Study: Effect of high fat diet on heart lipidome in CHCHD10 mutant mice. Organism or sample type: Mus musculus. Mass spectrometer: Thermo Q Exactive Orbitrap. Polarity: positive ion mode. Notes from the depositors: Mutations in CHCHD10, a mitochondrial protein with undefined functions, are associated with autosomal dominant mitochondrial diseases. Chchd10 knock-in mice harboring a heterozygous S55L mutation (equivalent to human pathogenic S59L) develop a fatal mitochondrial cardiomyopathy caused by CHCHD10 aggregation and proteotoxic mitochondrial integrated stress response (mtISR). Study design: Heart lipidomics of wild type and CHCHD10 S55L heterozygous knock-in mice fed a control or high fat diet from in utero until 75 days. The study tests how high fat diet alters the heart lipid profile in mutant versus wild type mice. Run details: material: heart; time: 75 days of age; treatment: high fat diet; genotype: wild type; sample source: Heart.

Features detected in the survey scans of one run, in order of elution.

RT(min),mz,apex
23.29,1070.8502,4.2e6
23.29,920.8237,1.2e6
23.29,737.0573,5.7e5
23.29,607.5649,5.2e5
23.29,1000.8898,4.7e5
23.29,1023.8817,4.3e5
23.29,936.7626,3.6e5
23.31,916.7384,4.7e6
23.31,864.7641,4.5e6
23.31,1034.8444,1.4e6
23.31,860.7325,7.4e5
23.31,807.5731,6.6e5
23.31,886.7870,4.8e5
23.33,1008.8348,2.9e6
23.33,870.6953,1.8e6
23.33,1059.8518,1.3e6
23.33,338.3414,8.5e5
23.33,874.7868,7.5e5
23.33,715.6585,7.2e5
23.33,802.6909,7.1e5
23.33,852.7081,6.8e5
23.33,895.8139,5.0e5
23.33,828.7076,4.9e5
23.33,901.8044,4.7e5
23.33,776.7492,4.1e5
23.33,732.6871,4.1e5
23.33,680.4796,3.6e5
23.33,809.5861,3.5e5
23.33,759.7056,3.3e5
23.35,837.5213,5.1e6
23.35,1046.8541,2.1e6
23.35,856.7242,2.0e6
23.35,1044.7981,1.1e6
23.35,726.6596,1.0e6
23.35,750.6965,9.1e5
23.35,886.7482,7.6e5
23.35,758.5678,7.1e5
23.35,802.7641,5.7e5
23.35,828.7790,5.5e5
23.35,789.6199,5.5e5
23.35,551.5033,4.4e5
23.35,661.9513,4.2e5
23.35,676.9991,3.7e5
23.35,611.5391,3.6e5
23.35,1052.8637,3.4e5
23.37,724.6809,2.4e6
23.37,942.8093,1.8e6
23.37,787.6040,6.7e5
23.37,924.8012,6.1e5
23.37,910.7857,5.3e5
23.37,996.8377,4.4e5
23.37,1038.8479,3.7e5
23.37,734.5689,3.4e5
23.37,515.4244,3.3e5
23.39,912.7623,1.1e6
23.39,698.6649,1.0e6
23.39,673.6484,8.0e5
23.39,738.7309,6.6e5
23.39,896.7115,5.6e5
23.39,606.5525,4.8e5
23.39,875.7902,4.4e5
23.39,776.5575,4.3e5
23.39,694.7058,3.4e5
23.41,1084.8660,4.3e6
23.41,691.6593,2.0e6
23.41,647.6332,1.8e6
23.41,752.6752,1.7e6
23.41,313.2734,8.8e5
23.41,900.8026,7.4e5
23.41,967.8134,6.8e5
23.41,412.4509,6.3e5
23.41,727.6629,5.2e5
23.41,482.4047,3.8e5
23.41,912.8002,3.4e5
23.41,938.8169,3.4e5
23.43,665.6436,3.3e6
23.43,778.6914,2.3e6
23.43,708.6857,7.5e5
23.43,808.6608,6.0e5
23.43,936.8033,5.5e5
23.43,950.8164,5.3e5
23.43,952.8316,5.0e5
23.45,781.6487,4.5e6
23.45,682.6707,8.4e5
23.45,1022.8538,7.3e5
23.45,986.8161,7.1e5
23.45,964.8340,4.4e5
23.45,1000.8322,3.6e5
23.47,1020.8001,4.5e6
23.47,639.6281,6.7e5
23.47,621.6178,6.6e5
23.47,1015.8512,5.6e5
23.47,1040.8606,5.0e5
23.47,1073.8665,4.7e5
23.47,973.7246,3.3e5
23.49,1060.8652,2.0e6
23.49,804.7074,1.7e6
23.49,1010.8513,1.4e6
23.49,779.6951,1.2e6
23.49,968.8204,9.0e5
23.49,950.7288,7.3e5
23.49,956.7668,4.6e5
23.49,848.8062,4.3e5
23.49,570.4570,3.9e5
23.49,874.6963,3.7e5
23.51,662.9474,9.0e5
23.51,984.8345,8.4e5
23.51,752.7482,6.2e5
23.51,1002.8467,5.0e5
23.51,664.9451,3.8e5
23.51,636.5560,3.6e5
23.53,866.7784,1.7e6
23.53,1046.8124,8.2e5
23.53,822.7894,7.2e5
23.53,387.2526,6.7e5
23.53,1025.8975,6.1e5
23.53,1098.8809,5.9e5
23.53,589.4252,5.5e5
23.53,617.4559,4.8e5
23.53,738.0579,4.6e5
23.53,836.7323,4.4e5
23.55,951.7982,5.2e6
23.55,964.8101,5.1e6
23.55,713.5497,4.5e6
23.55,671.5026,3.3e6
23.55,603.4405,3.3e6
23.55,467.3152,2.9e6
23.55,740.6757,2.8e6
23.55,645.4874,2.2e6
23.55,509.3628,2.0e6
23.55,830.7226,1.6e6
23.55,727.5659,1.6e6
23.55,455.3154,1.5e6
23.55,659.5024,1.5e6
23.55,591.4406,1.5e6
23.55,845.6806,1.3e6
23.55,643.4721,9.3e5
23.55,507.3470,9.2e5
23.55,667.6173,8.1e5
23.55,327.3045,7.2e5
23.55,631.4715,6.2e5
23.55,495.3467,6.1e5
23.55,657.4878,5.8e5
23.55,413.2682,5.6e5
23.55,994.8318,3.3e5
23.57,907.7261,6.3e6
23.57,892.7944,3.8e6
23.57,936.7792,3.7e6
23.57,781.6118,3.7e6
23.57,535.3779,2.9e6
23.57,923.7452,2.8e6
23.57,577.4249,2.7e6
23.57,399.2527,2.3e6
23.57,739.5655,1.7e6
23.57,901.6463,1.7e6
23.57,831.6639,1.5e6
23.57,523.3783,1.4e6
23.57,862.7472,1.1e6
23.57,807.6274,9.7e5
23.57,373.2371,9.3e5
23.57,941.6988,8.6e5
23.57,331.1900,8.5e5
23.57,575.4090,7.4e5
23.57,1087.8804,6.9e5
23.57,563.4093,6.8e5
23.57,481.3311,6.8e5
23.57,850.7836,6.4e5
23.57,395.3668,6.1e5
23.57,699.5339,5.5e5
23.57,477.4454,5.5e5
23.57,549.3934,5.1e5
23.57,319.1903,4.9e5
23.57,754.5839,4.8e5
23.59,918.8102,4.6e6
23.59,441.2997,1.7e6
23.59,944.8193,1.6e6
23.59,804.7792,1.1e6
23.59,1001.7555,5.4e5
23.59,381.3510,5.1e5
23.59,751.5611,5.1e5
23.59,547.4718,5.0e5
23.59,545.5083,5.0e5
23.59,613.5705,4.6e5
23.61,1022.8139,4.5e6
23.61,975.7386,1.3e6
23.61,932.7691,1.2e6
23.61,1036.8654,1.1e6
23.61,888.7625,1.1e6
23.61,767.5965,1.0e6
23.61,831.7978,9.7e5
23.61,857.7412,9.1e5
23.61,830.7944,8.9e5
23.63,865.5534,2.0e6
23.63,550.5917,1.9e6
23.63,949.7246,1.7e6
23.63,914.7772,1.4e6
23.63,902.8151,1.4e6
23.63,1028.8613,1.1e6
23.63,876.8010,1.0e6
23.63,823.6780,1.0e6
23.63,573.4872,7.5e5
23.63,862.7863,6.8e5
23.63,853.7256,6.0e5
23.63,854.7276,5.9e5
23.63,369.3512,5.4e5
23.65,927.8183,9.1e5
23.65,1054.8784,8.2e5
23.65,1002.7595,4.7e5
23.65,986.8127,4.6e5
23.67,901.7245,5.9e6
23.67,371.3155,4.7e6
23.67,1023.8178,3.2e6
23.67,967.8516,3.0e6
23.67,849.6938,1.7e6
23.67,917.6990,1.7e6
23.67,899.7098,1.2e6
23.67,1014.8471,8.6e5
23.67,873.6930,7.0e5
23.67,516.5132,5.6e5
23.69,980.8623,6.0e6
23.69,754.6912,2.2e6
23.69,1048.8292,1.8e6
23.69,915.8208,8.2e5
23.69,388.3416,7.6e5
23.69,632.5276,7.0e5
23.71,951.7392,4.9e6
23.71,1004.8634,3.3e6
23.71,875.7081,2.6e6
23.71,1016.8622,2.0e6
23.71,891.6840,4.7e5
23.73,925.7239,4.8e6
23.73,780.7068,4.6e6
23.73,1030.8787,3.8e6
23.73,990.8477,3.4e6
23.73,952.8318,1.8e6
23.73,988.8326,1.8e6
23.73,941.7001,1.5e6
23.73,1173.8020,1.5e6
23.73,978.7601,1.3e6
23.73,1056.8931,1.3e6
23.73,409.3824,1.3e6
23.73,918.7023,9.9e5
23.73,1114.8778,7.6e5
23.73,993.7279,6.5e5
23.73,410.3860,6.0e5
23.73,987.8148,5.9e5
23.73,789.6181,4.9e5
23.75,806.7222,5.2e6
23.75,832.7380,4.0e6
23.75,426.4664,1.8e6
23.75,1038.8782,9.5e5
23.75,958.7848,8.5e5
23.77,858.7533,5.7e6
23.77,967.7146,1.4e6
23.79,884.7698,6.7e6
23.79,706.6488,2.1e6
23.79,1050.8457,1.2e6
23.79,1042.8771,7.7e5
23.79,861.7670,4.9e5
23.81,1024.8300,5.7e6
23.81,934.7846,4.0e6
23.81,1018.8786,3.3e6
23.81,833.7414,2.7e6
23.81,943.7136,2.2e6
23.81,977.7557,2.0e6
23.81,979.8508,1.7e6
23.81,1003.7699,1.1e6
23.81,894.8079,9.6e5
23.81,1060.8649,9.5e5
23.81,1082.9094,7.2e5
23.81,651.5356,5.5e5
23.83,953.7548,5.5e6
23.83,1032.8928,4.6e6
23.83,908.7688,3.9e6
23.83,960.7996,1.8e6
23.83,969.7270,1.6e6
23.83,923.6916,1.4e6
23.83,858.8253,9.1e5
23.83,931.7729,6.9e5
23.85,920.8233,1.7e6
23.85,825.6918,1.5e6
23.87,1090.8780,1.4e6
23.87,878.8143,1.3e6
23.87,906.7580,1.2e6
23.87,832.8108,1.1e6
23.87,864.8006,9.4e5
23.87,852.7981,9.1e5
23.87,867.6811,7.6e5
23.89,768.7061,6.7e6
23.89,851.7091,3.7e6
23.89,903.8114,1.7e6
23.89,573.4872,1.7e6
23.89,549.4877,1.6e6
23.89,547.4716,1.4e6
23.91,768.6649,6.9e6
23.91,954.8452,6.7e6
23.91,916.8319,6.5e6
23.91,940.8332,6.1e6
23.91,575.5031,4.5e6
23.91,904.8299,3.7e6
23.91,890.8168,3.4e6
23.91,914.8136,3.2e6
23.91,979.7715,2.6e6
23.91,893.6991,2.5e6
23.91,921.7235,1.1e6
23.93,910.7846,4.7e6
23.93,881.7593,4.2e6
23.93,882.7599,4.0e6
23.93,855.7442,3.3e6
23.95,930.8467,6.8e6
23.95,928.8308,4.5e6
23.95,1019.8816,2.2e6
23.97,992.8629,6.4e6
23.97,919.7155,4.3e6
23.97,1036.8634,1.4e6
23.99,1033.8968,3.3e6
23.99,922.6889,2.6e6
23.99,1059.9114,1.1e6
23.99,769.5543,5.3e5
24.02,889.7987,1.2e6
24.02,969.7305,1.2e6
24.02,989.8321,8.8e5
24.04,410.3855,8.5e5
24.04,782.5673,7.4e5
24.06,782.7225,4.7e6
24.06,1026.8454,4.3e6
24.06,991.8454,1.1e6
24.08,966.8466,4.4e6
24.08,1021.8979,4.2e6
24.08,1020.8934,4.0e6
24.08,945.7287,2.7e6
24.08,971.7450,2.2e6
24.08,963.8170,2.1e6
24.08,409.3825,1.9e6
24.08,625.5182,1.6e6
24.08,811.6029,1.2e6
24.08,1058.9112,8.7e5
24.08,945.7725,8.3e5
24.10,1034.9085,6.6e6
24.10,981.7865,2.1e6
24.10,925.8992,2.0e6
24.10,933.7909,1.5e6
24.10,1046.9094,1.2e6
24.10,1060.9229,1.1e6
24.10,866.8152,7.4e5
24.12,936.7997,5.5e6
24.12,708.6643,1.4e6
24.12,988.8301,9.9e5
24.12,651.5335,9.2e5
24.14,962.8147,2.8e6
24.14,1092.8938,2.5e6
24.18,523.4720,3.9e6
24.18,549.4874,3.5e6
24.18,886.8600,3.2e6
24.18,885.8596,2.6e6
24.18,854.7597,1.6e6
24.20,810.5996,3.0e6
24.20,906.8460,2.8e6
24.20,892.8305,2.5e6
24.22,907.7946,6.0e6
24.22,857.7581,5.4e6
24.22,901.7288,5.1e6
24.22,943.8495,4.9e6
24.22,921.7289,4.9e6
24.22,895.7158,3.7e6
24.22,964.8310,3.3e6
24.24,853.7257,5.0e6
24.24,932.8082,2.6e6
24.24,850.7323,9.8e5
24.26,883.7709,5.6e6
24.26,933.8091,2.7e6
24.26,901.9223,2.4e6
24.26,906.8470,2.0e6
24.26,629.5509,6.9e5
24.28,551.5032,3.0e6
24.28,907.8467,1.9e6
24.30,896.7171,2.9e6
24.30,965.8328,2.5e6
24.30,768.5504,1.3e6
24.32,996.8935,6.8e6
24.32,606.6541,1.5e6
24.32,1021.8970,1.3e6
24.32,921.7732,8.6e5
24.32,760.5840,7.2e5
24.34,1028.8608,3.4e6
24.34,628.5379,1.1e6
24.36,947.7445,2.4e6
24.36,856.7742,2.0e6
24.36,981.7860,1.6e6
24.36,984.8055,1.5e6
24.36,991.8490,9.7e5
24.36,788.6134,9.3e5
24.36,532.4106,9.3e5
24.38,388.3418,6.7e5
24.40,906.7930,6.2e6
24.40,1022.9091,3.7e6
24.40,882.7907,3.0e6
24.40,1062.9405,1.4e6
24.40,893.7548,1.3e6
24.40,993.8605,1.2e6
